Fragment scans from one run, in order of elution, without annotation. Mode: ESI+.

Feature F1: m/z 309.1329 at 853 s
strong (>30%): 309.1341
medium (5-30%): 90.9774 126.0713 139.9888 175.0401 176.0714 193.0834 202.1321 228.0672 233.1122 243.9495 251.1180 307.2653

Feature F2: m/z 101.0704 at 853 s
strong (>30%): 101.0712
medium (5-30%): 101.1070

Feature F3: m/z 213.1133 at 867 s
strong (>30%): 213.1118
medium (5-30%): 130.0863 145.0774 162.9934 173.0936 175.1241 200.0917
weak (<5%): 123.0713

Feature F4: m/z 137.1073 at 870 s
strong (>30%): 137.1083
medium (5-30%): 136.0873 136.1160 137.0732

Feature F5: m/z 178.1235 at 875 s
strong (>30%): 178.1251
medium (5-30%): 91.0518 119.0486 120.0850 138.0663 150.0903 162.1114
weak (<5%): 137.0611 139.1004

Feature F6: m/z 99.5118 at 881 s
strong (>30%): 97.0093
medium (5-30%): 78.9900 88.0023 89.0016 91.0072 93.0037 96.0101 98.0042
weak (<5%): 92.9467

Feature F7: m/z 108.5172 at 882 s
strong (>30%): 87.0036 96.0087 98.0132
medium (5-30%): 77.9990 86.0072 88.0034 88.9506 89.0083 95.0099 95.0301 96.0267 96.9911 97.0097 98.9461 105.0143 107.0167

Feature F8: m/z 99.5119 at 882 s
strong (>30%): 88.0044 97.0093
medium (5-30%): 76.9308 78.9975 79.9945 87.0035 89.9525 90.9480 92.9443 96.0091 97.1275 98.0068

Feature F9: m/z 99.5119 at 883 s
strong (>30%): 88.0036 97.0095 98.0063
medium (5-30%): 78.9967 87.0033 90.9467 92.9476 95.0087 96.0078
weak (<5%): 74.9380 79.9948 83.9977 88.0782 88.9989

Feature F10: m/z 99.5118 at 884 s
strong (>30%): 87.0033 88.0025 96.0081 97.0103
medium (5-30%): 77.9978 78.9985 79.0151 88.0211 90.9451 92.9463 96.9676

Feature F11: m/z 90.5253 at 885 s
strong (>30%): 87.0032 88.0033 88.0213
medium (5-30%): 77.9955 78.9983 79.0168 89.0003
weak (<5%): 83.9948 86.9654

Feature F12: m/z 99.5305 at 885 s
strong (>30%): 87.0029 88.0030 96.0099 97.0091 98.0065
medium (5-30%): 77.9980 84.9457 85.9456 89.0003 90.9457 92.9432 94.0004 97.0302

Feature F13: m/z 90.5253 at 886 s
strong (>30%): 87.0033 88.0036 88.0216
medium (5-30%): 77.9762 77.9974 78.9983 79.0153 88.9314

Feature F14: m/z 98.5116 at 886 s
strong (>30%): 87.0040 96.0081 97.0083
medium (5-30%): 78.0007 78.9951 79.9962 86.0066 88.0235 88.9977

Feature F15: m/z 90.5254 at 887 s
strong (>30%): 87.0028
medium (5-30%): 77.9970 79.0180 88.0049 88.0217
weak (<5%): 78.9967 81.9380 82.9937 86.9767

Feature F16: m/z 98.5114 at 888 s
strong (>30%): 87.0023 96.0082
medium (5-30%): 76.9992 79.0154 88.0214 97.0111
weak (<5%): 75.9401 82.0641 87.9877 88.0027 90.9461

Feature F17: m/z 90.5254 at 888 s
strong (>30%): 87.0033
medium (5-30%): 77.9980 79.0175 88.0225
weak (<5%): 79.9950 82.9951 88.0047 89.0013

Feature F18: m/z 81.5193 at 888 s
strong (>30%): 76.5136 79.0166
medium (5-30%): 78.7261 79.0658 79.1859

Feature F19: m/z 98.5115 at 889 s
strong (>30%): 87.0030 96.0079
medium (5-30%): 77.9976 79.0008 86.0044 88.0040 95.0112
weak (<5%): 90.0090 90.9455

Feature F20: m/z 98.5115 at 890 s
strong (>30%): 87.0028 96.0087
medium (5-30%): 77.9965 86.0047 88.0044 90.9466 95.0147
weak (<5%): 74.9351 78.9965 88.0183 97.0074

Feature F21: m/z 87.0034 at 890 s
strong (>30%): 75.0089 84.0145
medium (5-30%): 75.0917 82.9805 87.0017

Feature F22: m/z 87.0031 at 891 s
strong (>30%): 84.0153
medium (5-30%): 75.0043 82.9790

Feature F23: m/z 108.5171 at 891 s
strong (>30%): 87.0032 96.0087
medium (5-30%): 76.9994 77.9978 86.0043 95.0126 99.9473
weak (<5%): 82.0184 82.9975 84.0149 89.0231 90.9014 90.9460 92.1037 93.0192 94.0180 96.1010 96.9993 98.0128 99.0139 100.9439 101.0178

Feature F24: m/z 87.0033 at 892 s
strong (>30%): 82.9783 84.0166
medium (5-30%): 87.0007

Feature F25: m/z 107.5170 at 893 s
strong (>30%): 93.0188
medium (5-30%): 75.0110 77.9969 82.9688 84.0132 86.0046 87.0800 95.0119 105.0227
weak (<5%): 76.9987 88.9524 99.0115

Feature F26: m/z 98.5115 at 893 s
strong (>30%): 87.0029 96.0081
medium (5-30%): 77.9980 90.9468 95.0113 97.0094
weak (<5%): 77.0003 82.9970 86.0047 88.0252 89.9633 95.0296

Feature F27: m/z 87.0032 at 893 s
strong (>30%): 84.0467 87.0051

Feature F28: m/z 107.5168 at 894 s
strong (>30%): 84.0144 86.0058 93.0185 95.0122 105.0299
medium (5-30%): 77.9982 87.0018 96.0094 99.0148 100.0237 104.0254 105.0092

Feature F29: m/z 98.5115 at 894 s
strong (>30%): 87.0027 96.0086
medium (5-30%): 77.9970 86.0060 90.9470
weak (<5%): 81.0211 82.9984 87.0764 88.0050 89.0121 95.0112 96.9995 97.0068

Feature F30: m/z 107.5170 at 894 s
strong (>30%): 84.0138 93.0197 95.0101
medium (5-30%): 75.0001 77.0019 80.0062 82.9816 86.0058 94.0214 95.0960 95.8893 98.0104 102.0212 105.0287
weak (<5%): 104.9454

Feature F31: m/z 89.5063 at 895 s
strong (>30%): 87.0033
medium (5-30%): 77.9977 86.0047
weak (<5%): 76.9993

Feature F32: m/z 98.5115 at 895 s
strong (>30%): 87.0029 96.0084
medium (5-30%): 77.9957 86.0059 97.0085
weak (<5%): 76.9996 81.9367 87.9891 88.0033 89.9615 90.0032 90.9438 95.0128

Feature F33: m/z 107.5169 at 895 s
strong (>30%): 86.0049 93.0198 95.0114
medium (5-30%): 75.0062 76.9996 82.9801 83.0099 84.0115 86.9723 87.0019 88.9517 90.9061 90.9471 95.9273 102.0268 105.0276

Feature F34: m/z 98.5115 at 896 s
strong (>30%): 87.0034 96.0090
medium (5-30%): 77.9982 86.0054 95.0117
weak (<5%): 82.9946 86.9696 87.0431 87.0966 88.0037 88.8776 88.9992 89.0111 95.9781

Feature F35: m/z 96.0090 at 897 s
strong (>30%): 87.0035 96.0088
medium (5-30%): 77.9975 86.0050 90.9465
weak (<5%): 77.0014 77.9080 82.9955 84.0171 85.0068 87.0518 91.9993 93.0201

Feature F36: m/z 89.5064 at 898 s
strong (>30%): 87.0034
weak (<5%): 74.9370 77.9991 78.9972 86.0084 86.0650 88.0044

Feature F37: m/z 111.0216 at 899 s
strong (>30%): 87.0035 96.0091
medium (5-30%): 77.9980 90.9474 99.9476
weak (<5%): 81.9373 82.9957 86.0058 88.0043 93.0204 95.0125 97.0095 98.0077 100.9436 105.0137 106.0144 108.9579

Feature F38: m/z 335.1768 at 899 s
strong (>30%): 138.9842 152.9891 162.9924 193.8651 198.0026 205.0156 209.0289 219.8819 238.9789 246.9888 252.0787 263.0038 264.0320 264.8630 264.9035 282.7633 287.7672 290.8813 313.2065 319.1954 330.0036 333.2819

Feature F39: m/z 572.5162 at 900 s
strong (>30%): 526.5054 539.5050
medium (5-30%): 221.0329 223.0536 327.1632 404.4847 473.1146 505.2900 508.4609 512.5949 518.8852 527.0084 534.5155 535.5020 536.4673 540.5008 542.5123 543.5231 546.4315 547.0270 555.0181 572.5240

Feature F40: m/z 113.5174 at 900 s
strong (>30%): 90.9471 100.9418
medium (5-30%): 83.9591 84.0145 89.0020 93.0191 97.9688 98.0096 99.0040 99.0183 108.9595
weak (<5%): 79.9387 86.9968 90.0046 97.0069 97.0284 100.0143 100.9120 104.9518 106.9926 107.0131 108.0111

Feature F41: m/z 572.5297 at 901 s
strong (>30%): 526.5063
medium (5-30%): 188.0011 223.0496 527.0084 527.5034 535.5044 537.4080 539.4971 541.4885 543.4951 570.1713
weak (<5%): 130.9999 337.2027 373.7954 395.9615 433.9371 451.4877 482.0480 500.8354 537.9940 543.7368 544.4921

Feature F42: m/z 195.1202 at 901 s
strong (>30%): 150.9672 155.9734 164.9860 170.9729 192.9777
medium (5-30%): 90.9461 100.9435 100.9699 116.9625 125.1049 130.9993 132.9585 135.0435 142.1095 144.9611 146.9725 148.9913 154.9774 166.9958 172.9750 173.9842 192.9453

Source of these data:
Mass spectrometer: maXis
Run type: blank
Study: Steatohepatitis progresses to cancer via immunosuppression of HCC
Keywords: HCC, NAFLD, NASH
